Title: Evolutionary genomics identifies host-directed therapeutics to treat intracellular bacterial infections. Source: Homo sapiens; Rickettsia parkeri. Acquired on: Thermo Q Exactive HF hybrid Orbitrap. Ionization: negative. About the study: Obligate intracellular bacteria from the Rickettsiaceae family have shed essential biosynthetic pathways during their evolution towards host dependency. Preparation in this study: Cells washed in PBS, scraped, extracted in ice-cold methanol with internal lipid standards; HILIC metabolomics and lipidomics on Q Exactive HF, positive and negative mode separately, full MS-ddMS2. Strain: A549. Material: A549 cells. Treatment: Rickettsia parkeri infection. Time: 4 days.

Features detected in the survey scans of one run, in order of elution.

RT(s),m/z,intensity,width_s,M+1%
1,228.9790,5.9e5,3,-
3,232.9752,7.8e5,8,-
4,231.9315,2.8e5,6,-
22,259.8161,1.3e6,1,-
22,492.1093,9.3e5,1,-
22,494.1064,8.5e5,1,-
22,221.8421,6.0e5,1,-
23,243.8991,1.3e6,2,-
23,277.8212,5.6e5,2,-
23,222.8295,4.7e5,2,-
23,224.8265,4.7e5,2,-
23,243.9678,1.9e5,2,-
24,226.9781,4.0e5,3,-
25,339.1997,1.6e6,2,24
25,311.1686,1.6e6,3,28
25,280.9523,1.0e6,3,-
25,236.0959,7.5e5,2,-
25,255.1601,7.1e5,2,-
25,227.0920,5.0e5,4,-
25,497.1679,4.2e5,2,-
25,294.9515,4.1e5,2,-
25,282.9481,3.0e5,2,-
25,239.1285,2.7e5,4,-
25,306.0579,2.3e5,2,-
25,421.9420,2.2e5,2,-
25,265.1479,1.4e6,3,-
25,282.0983,7.0e5,3,-
25,297.1531,4.1e5,3,-
25,243.0620,3.9e5,1,-
25,267.0734,3.8e5,2,-
25,447.1347,3.3e5,2,-
25,665.3559,2.4e5,1,-
25,342.9440,2.2e5,2,-
25,252.0732,2.0e5,2,-
25,257.1393,1.9e5,2,-
25,248.0801,1.8e5,2,-
25,227.2011,3.7e5,3,-
25,241.2170,2.4e5,3,-
25,337.2054,1.9e5,2,-
25,416.3098,1.9e5,5,-
26,380.0825,3.2e5,3,-
26,359.9984,1.5e6,1,-
26,312.0951,1.3e6,2,-
26,407.1922,1.2e6,2,-
26,345.1555,1.1e6,2,-
26,465.2334,8.7e5,2,-
26,538.9751,7.3e5,1,-
26,456.9720,6.3e5,1,-
26,395.1920,6.2e5,3,-
26,287.1135,6.1e5,2,-
26,403.1974,6.0e5,3,-
26,419.1926,6.0e5,2,-
26,241.1078,5.9e5,4,-
26,453.2343,5.8e5,2,-
26,620.9778,5.3e5,2,-
26,481.2292,5.1e5,2,-
26,417.1775,4.8e5,2,-
26,343.1396,4.8e5,4,-
26,606.9617,4.5e5,2,-
26,271.1189,3.6e5,5,-
26,389.2910,3.3e5,4,-
26,347.1709,3.3e5,5,-
26,433.2075,3.1e5,5,-
26,373.1501,3.0e5,5,-
26,495.2452,2.3e5,3,-
27,301.7932,1.0e6,2,-
27,417.3224,3.9e5,5,-
27,232.9748,2.4e5,3,-
28,401.1814,2.4e5,3,-
28,331.1399,3.7e5,5,-
28,327.1449,3.6e5,7,-
28,438.1705,3.3e5,3,-
28,239.0671,2.5e5,3,-
28,498.1919,1.8e5,3,-
28,374.1755,4.7e5,3,-
28,317.1605,4.5e5,5,-
28,273.9674,3.5e5,2,-
28,488.1682,2.6e5,2,-
28,253.1445,2.3e5,4,-
28,363.1664,1.9e5,3,-
28,484.1763,1.9e5,3,-
28,491.2505,1.8e5,3,-
29,239.0921,4.5e5,4,-
29,431.2293,3.9e5,3,22
29,347.1348,2.0e5,3,-
29,408.1600,1.9e5,3,-
29,351.2177,7.8e5,4,24
29,221.1179,5.6e5,3,13
29,449.2394,3.5e5,5,-
29,375.1661,3.2e5,5,-
29,373.1869,3.0e5,6,-
29,335.1106,2.6e5,3,-
29,300.1927,2.4e5,3,-
29,405.2133,2.2e5,3,-
29,433.2446,2.1e5,3,-
29,421.2083,2.1e5,3,-
29,359.1713,2.1e5,4,-
29,431.1920,2.0e5,3,-
29,375.2025,1.9e5,3,-
29,405.1766,1.9e5,4,-
29,445.2082,1.9e5,4,-
29,449.2033,1.9e5,3,-
29,283.1549,1.9e5,3,-
29,353.2335,1.9e5,5,-
29,357.1556,1.9e5,3,-
29,243.1235,1.8e5,3,-
29,313.1293,1.7e5,3,-
30,389.1819,3.1e5,5,-
30,388.1915,2.9e5,3,-
30,477.2352,2.7e5,5,-
30,379.1971,2.4e5,3,-
30,333.2074,2.2e5,4,-
30,387.1664,2.2e5,4,-
30,507.2812,1.8e5,3,-
30,463.2190,1.8e5,3,-
30,314.2086,2.5e5,3,-
30,417.2131,2.4e5,3,-
31,309.1709,1.3e6,3,17
31,447.1347,3.1e5,1,-
32,270.2076,2.8e5,2,23
32,221.1544,5.2e5,2,15
32,277.1445,2.5e5,2,-
32,271.1917,1.8e5,3,-
32,236.1052,7.0e5,2,13
32,297.9589,2.9e5,2,-
33,311.1865,4.3e5,3,28
33,223.1336,2.5e5,2,-
33,313.1196,3.8e5,2,21
33,229.1806,3.7e5,3,16
33,227.1650,3.2e5,6,14
34,224.1652,2.3e5,3,16
34,239.1287,9.9e5,3,15
35,429.0803,1.0e6,3,30
35,249.1495,4.1e5,3,17
35,492.0764,2.1e5,3,32
35,241.1444,2.0e5,3,13
35,283.1915,1.8e5,5,-
35,365.1184,1.9e5,3,31
36,570.1547,2.1e5,2,-
36,341.9851,6.8e5,2,-
36,285.2072,2.6e5,4,-
36,243.1964,4.6e5,3,19
36,453.2588,2.7e5,2,-
37,240.1604,3.0e5,3,-
37,375.2420,4.1e5,2,23
38,241.1807,3.4e5,8,-
38,421.2686,2.5e5,2,-
39,279.1966,1.8e5,3,-
40,275.1655,3.9e5,4,19
41,359.1842,1.9e5,4,-
41,257.2122,1.8e5,4,-
42,269.2124,6.7e5,4,-
42,255.1966,6.2e5,3,15
42,505.2085,6.0e5,3,28
42,445.1871,5.7e5,2,-
42,489.2134,5.1e5,3,37
42,491.1926,4.9e5,2,24
42,481.1638,4.4e5,3,32
42,432.2790,2.5e5,4,-
42,508.1827,5.8e5,2,25
42,475.1976,3.3e5,3,36
42,350.1255,2.6e5,3,-
42,402.0063,2.3e5,3,-
42,297.1530,1.6e6,4,16
43,416.0223,3.2e5,3,-
44,281.2124,3.9e5,3,21
44,562.9577,2.4e5,4,-
45,311.9749,3.0e5,3,8
46,284.2233,2.1e5,2,17
47,472.1980,3.0e5,3,22
47,489.2135,9.4e5,3,30
47,475.1976,5.7e5,3,28
47,465.1687,4.1e5,3,31
49,271.2281,7.0e5,4,-
50,393.1721,2.0e5,5,30
50,619.2900,4.4e5,3,38
51,309.1744,8.0e5,3,16
52,343.2280,3.9e5,3,23
52,235.1701,1.9e5,3,-
54,555.2735,2.0e5,4,-
56,319.2279,7.8e5,7,24
56,353.2005,4.6e5,4,19
56,434.2371,3.0e5,3,28
57,479.2840,5.7e5,4,34
57,512.2999,2.9e5,2,28
57,526.3157,4.1e5,2,29
58,498.2633,3.6e5,3,28
59,397.2266,2.3e5,4,-
60,407.1875,2.3e5,4,21
61,321.2436,4.2e5,7,-
63,512.2995,2.9e5,2,34
63,526.3156,3.7e5,2,29
64,474.2628,3.7e5,3,19
64,345.2436,3.5e5,4,-
64,571.2899,3.1e5,3,28
65,522.2843,7.6e5,5,25
65,662.9519,2.8e5,4,-
66,354.1504,2.5e5,5,-
66,554.3105,4.0e5,3,26
66,540.2950,2.9e5,2,-
66,394.2628,2.2e5,5,-
67,388.1555,4.0e5,3,-
67,535.3152,3.7e5,1,-
68,604.3316,1.3e6,3,35
68,609.3302,8.0e5,3,-
68,650.3372,6.7e5,3,-
68,471.2606,6.3e5,3,-
68,584.3265,6.1e5,3,-
68,596.3270,4.7e5,3,-
68,600.3099,4.5e5,2,-
68,779.4662,4.0e5,2,-
68,483.2680,3.8e5,3,-
68,649.2894,3.7e5,4,-
69,971.5741,1.6e6,2,58
69,470.2567,1.1e6,4,-
69,993.5552,8.0e5,2,92
69,543.2411,4.8e5,3,-
69,226.0538,4.7e5,4,-
69,643.3434,4.0e5,2,-
69,1029.6262,1.4e6,2,59
69,469.2496,1.2e6,3,-
69,485.0811,8.5e5,3,-
69,817.5587,7.4e5,4,-
69,634.3414,5.5e5,4,-
69,378.2757,3.7e5,4,-
69,608.3262,1.4e6,3,-
69,553.2708,1.3e6,4,-
69,670.3342,7.2e5,3,-
69,428.2110,4.8e5,3,-
69,623.3408,3.1e5,3,-
70,301.7890,1.3e6,4,-
70,295.2279,4.1e5,3,-
70,233.1544,4.4e5,5,-
70,522.2840,4.0e5,3,-
70,483.3554,3.7e5,2,-
71,450.2627,7.9e5,5,-
71,597.3051,9.6e5,3,-
72,524.2786,1.7e6,3,28
72,602.3473,2.7e5,3,41
73,588.3316,2.4e5,3,36
74,502.2581,1.7e6,3,25
74,299.2592,4.2e5,6,-
74,623.3210,1.8e5,8,48
74,510.2921,2.4e5,4,18
75,297.2435,1.2e6,10,-
75,582.2822,3.2e5,3,31
75,578.3469,2.7e5,3,-
75,564.3319,2.6e5,3,34
75,622.3734,2.4e5,2,34
75,568.2666,2.1e5,2,24
75,509.2887,7.7e5,4,-
75,337.2057,3.5e5,4,-
76,221.1543,6.8e5,4,15
76,478.2578,1.7e6,3,23
76,388.2530,5.8e5,4,-
76,476.2786,4.9e5,3,32
77,323.2593,3.9e5,4,-
78,566.3108,7.3e5,3,30
78,358.2424,2.1e5,3,24
78,580.3264,8.1e5,3,33
80,226.1890,2.2e5,4,-
81,250.1448,4.8e5,4,15
82,634.2774,3.6e5,3,33
82,578.3470,2.4e5,4,41
82,564.3315,2.1e5,5,35
82,299.2592,4.9e5,4,26
83,616.3267,5.0e5,3,35
83,630.3424,5.6e5,3,44
85,610.2770,1.3e6,3,-
85,596.2616,5.9e5,3,-
85,692.2802,2.2e5,3,44
85,385.2531,2.0e5,3,-
85,381.2316,3.2e5,3,27
85,613.2519,2.9e5,3,34
85,285.2436,1.9e5,7,-
85,606.3422,3.0e5,3,38
85,1057.5554,2.7e5,2,61
86,611.2805,4.3e5,3,-
86,586.2324,2.0e5,3,44
86,1079.5374,2.0e5,2,73
86,273.1895,1.9e5,3,-
86,597.2652,1.9e5,3,-
86,592.3265,2.3e5,3,30
86,417.2106,2.1e5,6,-
86,678.2648,2.0e5,3,-
88,504.2738,1.4e6,3,26
88,622.3344,2.6e5,3,29
88,636.3506,2.1e5,3,30
89,502.2946,3.3e5,4,29
89,537.3318,5.1e5,3,25
89,480.3099,4.1e5,3,22
90,649.3371,2.0e5,3,39
91,516.2737,4.3e5,3,31
91,452.2789,1.9e5,3,22
92,526.2945,4.3e5,3,-
92,321.2106,4.8e5,4,18
93,554.2897,4.2e5,3,36
95,362.2915,1.8e5,4,-
95,376.3071,3.4e5,5,-
96,590.3473,2.6e5,3,27
97,604.3631,2.5e5,3,35
97,251.2016,1.6e6,5,19
97,504.2738,3.3e5,3,-
98,587.4064,2.2e5,4,-
98,537.3318,1.6e6,3,25
98,480.3098,1.5e6,3,26
98,622.3348,6.4e5,3,37
98,636.3504,6.2e5,3,30
98,557.3212,4.0e5,3,25
98,530.3025,2.6e5,3,-
98,704.3383,2.0e5,3,-
98,485.2824,1.8e5,4,-
98,301.7937,3.8e5,3,-
98,236.1052,1.9e5,5,-
99,299.2016,1.1e6,3,25
99,573.3907,2.1e5,3,-
99,662.3669,3.6e5,4,43
99,556.3180,2.1e5,3,-
99,563.3472,9.2e5,3,30
99,506.3252,7.1e5,4,39
99,648.3504,4.1e5,3,28
99,534.2821,3.4e5,4,-
99,329.2698,2.0e5,14,-
100,301.7887,3.6e5,3,-
100,632.3576,1.8e5,5,-
100,681.3240,3.9e5,3,30
100,485.3383,3.7e5,3,29
100,300.2626,2.9e5,4,-
100,664.4208,2.6e5,4,-
101,546.2820,3.1e5,5,-
102,530.2893,1.2e6,5,34
102,560.2973,2.6e5,3,-
102,239.2015,1.6e6,4,17
103,568.3264,7.4e5,3,30
104,582.3422,9.1e5,3,33
104,489.2780,8.7e5,4,33
105,528.3099,2.6e5,3,32
106,299.2591,1.1e6,14,-
106,480.2732,2.7e5,3,31
107,570.3911,7.1e5,3,29
107,655.3947,3.8e5,3,29
107,335.2262,2.0e5,3,-
107,513.3694,6.6e5,3,18
107,339.2903,3.9e5,5,27
107,590.3811,1.9e5,3,42
108,669.4104,4.9e5,3,26
108,586.4004,4.2e5,3,-
108,563.3456,2.4e5,5,37
109,632.3579,3.6e5,3,-
109,506.3250,2.5e5,5,-
109,662.3662,2.0e5,5,-
110,484.3316,3.2e5,3,-
110,546.2820,1.9e5,6,-
110,560.2974,3.6e5,4,52
110,301.7952,2.5e5,3,-
110,413.3272,2.2e5,4,-
110,505.3754,2.0e5,5,51
111,580.3060,3.7e5,3,-
111,294.1791,3.3e5,8,-
111,618.3420,2.3e5,3,-
111,463.3284,3.0e5,3,-
111,521.3363,2.7e5,3,-
111,358.1513,2.6e5,3,-
111,606.3789,2.5e5,3,-
111,298.1299,2.2e5,4,-
111,385.1910,2.1e5,3,-
111,344.1356,2.0e5,4,-
111,485.2825,1.8e5,5,-
111,309.2049,5.1e5,3,-
111,464.3146,3.0e5,3,37
111,391.2081,2.8e5,4,-
111,395.2657,2.0e5,10,-
111,620.3551,1.9e5,4,-
112,355.2855,2.5e5,7,-
112,559.4770,2.5e5,3,-
112,297.1528,1.9e5,4,-
112,377.1923,1.8e5,3,-
113,612.2925,4.6e5,3,-
113,236.1051,2.7e5,10,-
113,598.2769,2.3e5,3,-
113,361.2598,2.0e5,3,-
113,697.3582,3.0e5,6,-
114,594.3421,1.7e6,3,41
114,591.3425,2.6e5,3,-
114,534.3206,2.1e5,3,-
114,416.2841,3.5e5,4,32
114,690.3601,2.2e5,3,-
115,325.2748,3.4e5,5,-
115,309.2799,2.9e5,31,-
115,518.2869,1.6e6,4,25
115,504.2714,8.5e5,4,29
115,466.3301,7.4e5,3,38
115,622.3709,3.2e5,3,-
115,917.6375,3.2e5,3,-
115,586.2746,2.6e5,4,-
115,543.3420,1.9e5,3,-
116,799.0110,7.6e5,4,22
116,523.3519,7.4e5,3,28
116,600.2907,4.8e5,3,20
116,873.5764,4.6e5,2,29
